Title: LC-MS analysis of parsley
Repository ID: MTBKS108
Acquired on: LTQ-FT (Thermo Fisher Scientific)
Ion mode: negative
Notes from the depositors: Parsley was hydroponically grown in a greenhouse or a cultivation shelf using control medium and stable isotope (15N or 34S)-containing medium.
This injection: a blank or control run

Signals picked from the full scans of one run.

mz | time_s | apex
1105.016 | 4081 | 8.1e2
581.604 | 4088 | 1.5e3
480.457 | 4088 | 9.8e2
850.022 | 4088 | 7.5e2
581.613 | 4095 | 1.5e3
650.036 | 4095 | 1.4e3
526.222 | 4095 | 1.4e3
480.464 | 4095 | 1.1e3
1381.251 | 4099 | 1.1e3
539.271 | 4099 | 7.6e2
583.298 | 4113 | 8.9e2
581.596 | 4116 | 1.5e3
690.638 | 4116 | 1.0e3
526.213 | 4124 | 1.3e3
552.524 | 4124 | 7.6e2
581.584 | 4128 | 1.1e3
559.276 | 4128 | 7.0e2
430.974 | 4131 | 2.2e3
329.234 | 4131 | 1.0e3
385.093 | 4139 | 1.0e3
579.303 | 4139 | 8.2e2
493.266 | 4139 | 8.2e2
552.520 | 4139 | 8.1e2
442.018 | 4139 | 7.0e2
326.188 | 4146 | 1.4e3
526.220 | 4149 | 9.8e2
581.612 | 4149 | 8.7e2
552.139 | 4157 | 7.8e2
581.582 | 4164 | 1.6e3
613.891 | 4164 | 1.2e3
736.664 | 4164 | 9.8e2
526.194 | 4167 | 1.4e3
1104.988 | 4167 | 8.7e2
637.345 | 4167 | 8.4e2
657.334 | 4167 | 7.0e2
344.979 | 4188 | 8.5e2
480.444 | 4192 | 1.2e3
736.678 | 4192 | 1.1e3
550.141 | 4192 | 9.9e2
581.588 | 4196 | 1.8e3
526.199 | 4196 | 1.7e3
650.006 | 4196 | 1.5e3
1381.220 | 4196 | 1.1e3
690.637 | 4196 | 1.1e3
552.506 | 4196 | 1.0e3
1104.991 | 4196 | 9.3e2
442.008 | 4196 | 8.2e2
850.006 | 4196 | 7.6e2
409.267 | 4196 | 7.4e2
289.184 | 4199 | 1.6e3
581.578 | 4199 | 1.4e3
326.188 | 4202 | 2.4e3
243.161 | 4206 | 1.7e3
650.017 | 4206 | 1.3e3
613.906 | 4206 | 1.2e3
359.172 | 4206 | 8.5e2
492.127 | 4213 | 1.7e3
490.130 | 4220 | 1.8e3
613.878 | 4220 | 1.0e3
784.448 | 4223 | 1.8e3
581.596 | 4227 | 1.7e3
526.210 | 4227 | 1.6e3
650.022 | 4227 | 1.5e3
736.690 | 4227 | 1.1e3
526.188 | 4230 | 1.6e3
649.994 | 4230 | 1.5e3
736.662 | 4230 | 1.1e3
480.437 | 4230 | 1.1e3
690.621 | 4230 | 1.0e3
552.498 | 4230 | 8.8e2
581.575 | 4233 | 1.7e3
326.188 | 4237 | 3.2e3
573.292 | 4237 | 1.5e3
613.912 | 4237 | 1.1e3
581.587 | 4240 | 1.6e3
526.201 | 4240 | 1.4e3
786.444 | 4240 | 1.2e3
1381.263 | 4244 | 1.2e3
326.188 | 4251 | 3.2e3
581.620 | 4251 | 1.2e3
526.231 | 4251 | 1.2e3
650.052 | 4251 | 1.1e3
327.180 | 4251 | 7.9e2
526.219 | 4254 | 1.4e3
459.260 | 4254 | 8.5e2
552.528 | 4254 | 8.4e2
442.023 | 4254 | 7.8e2
380.977 | 4261 | 1.8e3
581.601 | 4261 | 1.7e3
289.185 | 4261 | 1.5e3
552.522 | 4261 | 8.8e2
526.211 | 4265 | 1.4e3
600.339 | 4265 | 1.4e3
480.456 | 4265 | 1.3e3
690.641 | 4265 | 1.0e3
509.261 | 4268 | 7.0e2
526.200 | 4272 | 1.1e3
613.900 | 4272 | 8.0e2
349.206 | 4278 | 1.5e3
480.439 | 4278 | 9.1e2
297.153 | 4282 | 1.8e3
526.190 | 4282 | 1.3e3
317.216 | 4282 | 1.2e3
831.503 | 4282 | 1.1e3
526.182 | 4282 | 7.7e2
635.328 | 4282 | 7.2e2
253.145 | 4285 | 9.7e2
209.155 | 4285 | 8.7e2
1381.249 | 4289 | 1.1e3
270.208 | 4292 | 2.3e3
303.200 | 4303 | 1.9e3
552.525 | 4303 | 1.1e3
442.021 | 4303 | 8.8e2
409.279 | 4303 | 7.0e2
581.607 | 4306 | 1.8e3
526.218 | 4306 | 1.7e3
736.697 | 4306 | 1.3e3
480.461 | 4306 | 1.2e3
613.915 | 4306 | 1.2e3
690.654 | 4306 | 1.1e3
1105.033 | 4310 | 9.1e2
442.026 | 4310 | 8.5e2
526.229 | 4313 | 9.5e2
650.047 | 4313 | 8.3e2
330.980 | 4317 | 1.5e3
442.012 | 4317 | 8.2e2
526.203 | 4320 | 1.5e3
480.447 | 4320 | 1.1e3
613.901 | 4320 | 1.1e3
736.673 | 4320 | 1.1e3
552.509 | 4320 | 9.6e2
613.920 | 4324 | 1.2e3
480.466 | 4324 | 1.1e3
325.202 | 4324 | 9.0e2
650.010 | 4327 | 1.6e3
1381.226 | 4327 | 1.0e3
690.634 | 4327 | 9.6e2
785.451 | 4327 | 7.9e2
581.583 | 4331 | 2.0e3
526.196 | 4331 | 1.8e3
480.441 | 4331 | 1.3e3
403.253 | 4334 | 9.3e2
738.508 | 4341 | 1.8e3
581.614 | 4341 | 1.2e3
317.216 | 4341 | 1.2e3
850.027 | 4344 | 8.7e2
581.599 | 4348 | 1.8e3
650.018 | 4348 | 1.6e3
526.209 | 4348 | 1.5e3
359.263 | 4351 | 8.2e2
844.946 | 4351 | 7.6e2
736.684 | 4354 | 1.3e3
690.643 | 4354 | 1.0e3
1381.248 | 4358 | 1.2e3
530.089 | 4361 | 1.6e3
407.266 | 4361 | 1.1e3
367.213 | 4361 | 8.6e2
581.968 | 4365 | 1.1e3
630.961 | 4368 | 2.3e3
375.294 | 4368 | 9.2e2
804.506 | 4368 | 8.9e2
745.493 | 4371 | 1.3e3
730.954 | 4371 | 1.1e3
357.247 | 4371 | 1.1e3
292.983 | 4371 | 1.0e3
311.169 | 4375 | 1.1e3
480.437 | 4381 | 1.9e3
706.230 | 4384 | 2.4e3
480.708 | 4384 | 9.7e2
628.015 | 4387 | 2.0e3
683.466 | 4387 | 1.7e3
1216.649 | 4389 | 1.2e3
932.359 | 4392 | 2.0e3
222.069 | 4394 | 3.2e3
680.958 | 4394 | 2.6e3
425.008 | 4397 | 2.4e3
250.605 | 4397 | 1.8e3
303.199 | 4397 | 1.2e3
356.460 | 4399 | 3.2e3
309.170 | 4399 | 3.1e3
563.545 | 4399 | 2.9e3
251.079 | 4399 | 2.9e3
742.474 | 4399 | 1.8e3
251.040 | 4399 | 1.4e3
252.158 | 4399 | 1.2e3
745.543 | 4401 | 3.2e3
356.456 | 4401 | 3.2e3
644.077 | 4401 | 3.2e3
844.095 | 4401 | 3.1e3
251.062 | 4401 | 2.9e3
251.060 | 4401 | 2.8e3
613.865 | 4401 | 2.8e3
251.057 | 4401 | 2.7e3
319.059 | 4401 | 2.6e3
251.095 | 4401 | 2.4e3
251.081 | 4401 | 2.3e3
409.248 | 4401 | 1.9e3
552.480 | 4403 | 2.1e3
251.059 | 4403 | 1.9e3
251.056 | 4403 | 1.8e3
